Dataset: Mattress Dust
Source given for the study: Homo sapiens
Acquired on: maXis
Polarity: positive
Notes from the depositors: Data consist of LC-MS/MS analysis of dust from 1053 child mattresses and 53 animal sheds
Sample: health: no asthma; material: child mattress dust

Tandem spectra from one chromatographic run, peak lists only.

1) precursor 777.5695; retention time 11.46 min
(309.2774) 7
(777.5701) 1000

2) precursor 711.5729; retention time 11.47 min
(283.2571) 52
(311.2936) 171
(312.2984) 110
(323.2545) 41
(325.2708) 97
(708.6035) 54
(709.5912) 38
(711.5735) 1000

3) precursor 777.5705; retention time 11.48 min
(309.2784) 7
(777.5698) 1000

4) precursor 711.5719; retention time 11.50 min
(283.2635) 58
(311.2952) 221
(312.2963) 87
(325.2724) 77
(709.6108) 53
(711.5732) 1000

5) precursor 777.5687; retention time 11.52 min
(184.0729) 60
(309.2766) 47
(310.2827) 44
(775.5445) 36
(777.5673) 1000

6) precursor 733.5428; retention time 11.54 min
(184.0728) 189
(309.2787) 39
(733.5424) 1000

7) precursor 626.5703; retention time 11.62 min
(227.1983) 38
(255.2304) 458
(256.2360) 72
(269.2461) 813
(270.2502) 151
(283.2620) 1000
(284.2653) 199
(297.2776) 226
(298.2805) 45
(309.2785) 33
(310.2823) 27
(311.2916) 48
(321.3252) 28
(626.5712) 331

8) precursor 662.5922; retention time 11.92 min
(255.2298) 58
(269.2511) 30
(281.2470) 104
(283.2627) 1000
(284.2661) 57
(307.2617) 33
(309.2785) 825
(310.2819) 27
(311.2935) 121
(662.5925) 26

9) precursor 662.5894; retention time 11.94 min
(255.2310) 60
(281.2458) 82
(283.2620) 1000
(284.2662) 78
(309.2778) 729
(311.2926) 93
(660.5897) 32

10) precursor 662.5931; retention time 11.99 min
(227.1958) 25
(255.2315) 91
(256.2340) 33
(281.2458) 52
(283.2624) 1000
(284.2663) 114
(309.2772) 706
(310.2816) 45
(311.2940) 103
(659.4803) 31

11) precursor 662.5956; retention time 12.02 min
(255.2300) 94
(281.2465) 78
(283.2620) 1000
(284.2663) 135
(285.2685) 35
(309.2773) 926
(310.2810) 105
(311.2937) 136

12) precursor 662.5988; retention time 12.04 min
(255.2306) 76
(281.2480) 45
(283.2628) 856
(284.2646) 131
(285.2700) 33
(307.2660) 31
(309.2777) 1000
(310.2811) 165
(311.2914) 104
(312.2910) 29
(662.6082) 192

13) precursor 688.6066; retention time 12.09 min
(283.2654) 44
(307.2603) 34
(309.2782) 1000
(310.2805) 98
(311.2941) 124

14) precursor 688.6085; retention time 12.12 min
(307.2649) 68
(309.2780) 1000
(310.2809) 158
(311.2918) 70
(685.5255) 30

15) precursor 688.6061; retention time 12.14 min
(307.2609) 94
(309.2780) 1000
(310.2815) 181
(311.2928) 115

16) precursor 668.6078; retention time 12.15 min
(281.2455) 93
(283.2621) 1000
(284.2657) 226
(285.2677) 40
(309.2781) 804
(310.2817) 215
(311.2905) 243
(312.2963) 94
(666.6022) 456
(668.6066) 117

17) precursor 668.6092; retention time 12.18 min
(199.1672) 93
(255.2289) 36
(281.2470) 72
(282.2519) 39
(283.2623) 915
(284.2652) 287
(309.2780) 1000
(310.2817) 243
(311.2896) 350
(312.2975) 76
(666.6031) 471
(668.6020) 55

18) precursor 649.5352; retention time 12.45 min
(283.2595) 78
(295.2614) 112
(296.2616) 30
(297.2778) 241
(298.2814) 35
(309.2777) 183
(310.2782) 35
(311.2905) 133
(312.2986) 27
(323.2935) 27
(649.5350) 1000

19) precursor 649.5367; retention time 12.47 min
(283.2622) 46
(295.2649) 20
(297.2783) 106
(309.2794) 77
(310.2803) 26
(311.2941) 51
(323.2922) 22
(647.4685) 19
(649.5377) 1000

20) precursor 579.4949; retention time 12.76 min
(311.2924) 32
(326.3038) 49
(579.4951) 1000

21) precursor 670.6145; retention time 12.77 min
(283.2619) 1000
(284.2672) 223
(307.2635) 71
(311.2931) 925
(312.2963) 296
(668.6176) 331

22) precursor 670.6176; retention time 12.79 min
(283.2616) 787
(284.2641) 208
(285.2666) 39
(309.2769) 64
(311.2936) 1000
(312.2962) 259
(313.3011) 62
(668.6169) 348

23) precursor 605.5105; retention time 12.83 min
(326.3040) 66
(605.5117) 1000

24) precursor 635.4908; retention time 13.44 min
(283.2620) 1000
(284.2648) 88
(309.2761) 51
(311.2933) 764
(312.2957) 98
(633.5065) 74
(635.4851) 152

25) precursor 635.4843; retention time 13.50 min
(283.2626) 1000
(284.2673) 75
(309.2714) 71
(311.2932) 839
(312.2958) 132
(495.3286) 63
(632.5715) 61
(633.5040) 114
(633.5775) 53
(635.4863) 417
